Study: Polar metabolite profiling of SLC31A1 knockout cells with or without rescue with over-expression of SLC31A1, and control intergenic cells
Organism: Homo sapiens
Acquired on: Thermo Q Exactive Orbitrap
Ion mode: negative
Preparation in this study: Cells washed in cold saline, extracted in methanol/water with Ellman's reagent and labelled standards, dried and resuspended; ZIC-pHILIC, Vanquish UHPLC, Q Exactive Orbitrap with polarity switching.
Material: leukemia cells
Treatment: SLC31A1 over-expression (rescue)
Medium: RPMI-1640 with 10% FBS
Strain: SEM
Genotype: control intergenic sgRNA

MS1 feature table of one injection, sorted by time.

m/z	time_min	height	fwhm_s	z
416.947	7.39	1.9e6	4	1
261.980	7.39	1.9e6	3	-
393.983	7.39	1.6e6	3	-
395.940	7.39	1.4e6	4	-
398.956	7.39	1.3e6	5	-
593.960	7.39	1.3e6	5	1
321.001	7.39	1.1e6	3	1
301.011	7.39	1.0e6	3	-
303.020	7.39	9.5e5	3	-
422.995	7.39	9.2e5	4	-
379.007	7.39	7.4e5	5	-
261.966	7.39	7.0e5	4	-
407.002	7.39	6.6e5	3	-
242.982	7.39	6.2e5	3	-
689.991	7.39	5.4e5	5	-
380.987	7.39	5.0e5	5	-
245.010	7.39	4.9e5	2	-
248.973	7.39	5.2e6	4	-
140.072	7.39	4.6e6	10	1
245.971	7.39	4.3e6	3	1
123.999	7.39	3.9e6	16	-
229.976	7.39	3.3e6	9	-
321.985	7.39	2.5e6	3	-
168.984	7.39	2.4e6	51	-
458.902	7.39	2.3e6	7	1
145.052	7.39	2.1e6	13	-
298.002	7.39	2.0e6	10	1
242.103	7.39	1.9e6	10	1
245.039	7.39	1.7e6	8	-
137.036	7.39	1.6e6	88	-
169.098	7.39	1.4e6	32	-
215.092	7.39	1.2e6	10	-
169.007	7.39	1.2e6	83	-
365.974	7.39	1.2e6	3	-
157.051	7.39	1.1e6	13	-
118.041	7.39	1.1e6	13	-
189.077	7.39	1.0e6	16	-
125.006	7.39	1.0e6	8	-
108.004	7.39	1.0e6	30	-
159.066	7.39	9.5e5	72	-
244.027	7.39	9.4e5	5	-
163.062	7.39	9.3e5	14	-
153.030	7.39	9.2e5	14	-
185.986	7.39	8.7e5	40	-
243.087	7.39	8.6e5	5	-
173.045	7.39	8.6e5	8	-
329.902	7.39	8.5e5	7	-
272.883	7.39	8.0e5	6	-
162.067	7.39	7.9e5	14	-
299.908	7.39	7.6e5	5	-
190.035	7.39	6.9e5	8	-
215.020	7.39	6.8e5	10	-
227.092	7.39	6.5e5	6	-
149.994	7.39	6.5e5	6	-
150.067	7.39	6.3e5	18	-
201.981	7.39	6.0e5	22	-
127.051	7.39	5.8e5	21	-
121.041	7.39	5.8e5	24	-
295.885	7.39	5.7e5	5	-
231.051	7.39	5.4e5	10	-
165.019	7.39	5.4e5	64	-
169.025	7.39	5.3e5	5	-
198.985	7.39	5.1e5	27	-
113.036	7.39	5.1e5	32	-
329.124	7.39	5.1e5	8	-
228.089	7.39	5.0e5	5	-
82.030	7.39	5.0e5	59	-
322.980	7.39	4.9e5	5	-
566.969	7.41	1.2e6	5	1
194.906	7.42	4.8e6	10	-
133.014	7.42	2.0e6	19	-
275.041	7.42	1.8e6	5	1
215.056	7.42	1.5e6	19	-
286.919	7.42	1.5e6	10	-
184.061	7.42	1.4e6	11	-
100.004	7.42	1.3e6	19	-
293.176	7.42	1.1e6	30	-
98.025	7.42	8.9e5	86	-
161.045	7.42	8.6e5	19	-
99.020	7.42	7.4e5	91	-
305.051	7.42	6.2e5	6	-
167.994	7.42	5.4e5	14	-
477.888	7.42	5.4e5	5	-
172.992	7.42	5.4e5	13	-
379.122	7.42	5.1e5	13	-
143.915	7.45	7.3e5	14	-
151.061	7.47	1.2e6	18	-
177.030	7.47	5.5e5	89	-
248.973	7.50	2.8e6	4	-
265.073	7.50	2.4e6	8	1
297.912	7.50	1.5e6	3	-
111.020	7.50	1.3e6	16	-
92.025	7.50	6.6e5	43	-
264.077	7.50	5.5e5	6	-
81.046	7.50	5.4e5	77	-
248.046	7.52	1.3e6	8	-
221.047	7.52	1.0e6	9	-
260.993	7.53	3.6e6	3	-
276.987	7.53	3.2e6	3	-
606.053	7.53	1.7e6	3	-
275.979	7.53	1.6e6	3	-
321.985	7.53	1.5e6	3	-
303.974	7.53	1.4e6	3	-
98.743	7.53	1.4e6	6	-
203.037	7.53	1.4e6	13	-
277.995	7.53	1.3e6	4	1
273.976	7.53	1.2e6	3	-
398.956	7.53	1.1e6	4	-
261.980	7.53	9.0e5	4	-
196.979	7.53	8.9e5	6	-
231.982	7.53	8.1e5	5	-
366.986	7.53	5.5e5	3	-
274.000	7.53	5.1e5	5	-
105.022	7.55	1.8e6	13	-
163.025	7.55	1.6e6	22	-
391.155	7.55	9.5e5	8	1
216.992	7.55	6.2e5	92	-
401.181	7.55	6.1e5	11	-
275.958	7.58	4.8e6	7	1
190.094	7.58	4.5e6	13	-
277.037	7.58	3.7e6	8	1
208.993	7.58	3.6e6	18	-
274.037	7.58	2.2e6	12	-
286.970	7.58	1.6e6	20	1
214.016	7.58	1.6e6	11	-
131.016	7.58	1.5e6	16	-
275.021	7.58	1.5e6	12	-
337.058	7.58	1.2e6	11	-
233.047	7.58	9.8e5	12	-
276.041	7.58	8.9e5	8	-
189.021	7.58	6.6e5	11	-
330.979	7.58	6.2e5	13	1
273.041	7.58	6.2e5	8	-
223.046	7.58	6.0e5	14	-
119.035	7.58	5.1e5	16	-
112.015	7.58	4.8e5	35	-
316.107	7.61	2.1e6	12	1
219.020	7.61	2.1e6	10	-
297.009	7.61	1.2e6	16	-
219.017	7.61	7.5e5	6	-
207.996	7.61	7.0e5	19	-
320.043	7.61	6.1e5	16	-
229.986	7.63	2.3e6	3	1
364.991	7.63	1.8e6	4	-
105.024	7.63	6.7e5	10	-
167.054	7.63	5.7e5	11	-
105.015	7.66	1.4e6	11	-
301.085	7.68	6.5e5	13	1
304.981	7.69	1.4e6	18	1
157.123	7.69	1.1e6	102	-
187.072	7.69	1.1e6	16	-
166.061	7.71	6.4e5	13	-
307.048	7.74	1.9e6	11	1
306.064	7.74	1.1e6	8	1
303.052	7.74	7.7e5	10	-
318.064	7.74	6.1e5	11	1
165.040	7.74	5.7e5	19	-
187.942	7.77	1.7e6	22	-
632.256	7.77	4.9e5	22	-
377.142	7.79	4.5e6	26	-
355.098	7.79	9.2e5	29	-
304.048	7.79	3.2e6	11	1
458.902	7.79	2.6e6	13	1
194.906	7.79	2.3e6	27	-
293.068	7.79	2.3e6	9	1
192.051	7.79	2.2e6	14	-
248.973	7.79	2.2e6	8	-
76.970	7.79	1.8e6	35	-
248.046	7.79	1.7e6	7	-
297.912	7.79	1.5e6	27	-
286.919	7.79	1.2e6	11	-
233.030	7.79	7.9e5	12	1
186.040	7.79	7.6e5	11	-
163.113	7.79	7.1e5	72	-
289.961	7.79	6.7e5	18	-
283.264	7.79	5.9e5	32	-
329.124	7.79	5.4e5	13	-
195.906	7.79	4.8e5	22	-
133.014	7.82	4.3e6	8	-
196.028	7.82	9.3e5	19	-
166.047	7.82	7.2e5	22	-
378.146	7.82	6.3e5	27	-
397.963	7.84	1.8e6	12	1
625.949	7.84	9.8e5	5	1
116.928	7.85	2.2e6	67	-
460.900	7.85	1.3e6	10	1
394.992	7.85	1.0e6	8	-
394.986	7.85	8.5e5	8	-
166.061	7.85	6.6e5	6	-
167.053	7.85	6.6e5	5	-
107.036	7.85	6.5e5	13	-
791.940	7.85	5.6e5	6	-
79.957	7.85	4.9e5	32	-
190.035	7.87	4.2e6	24	-
130.014	7.87	3.9e6	24	1
184.061	7.87	2.3e6	14	-
401.123	7.87	1.6e6	20	-
143.915	7.87	7.5e5	22	-
217.035	7.87	5.8e5	14	-
199.170	7.90	6.8e5	69	-
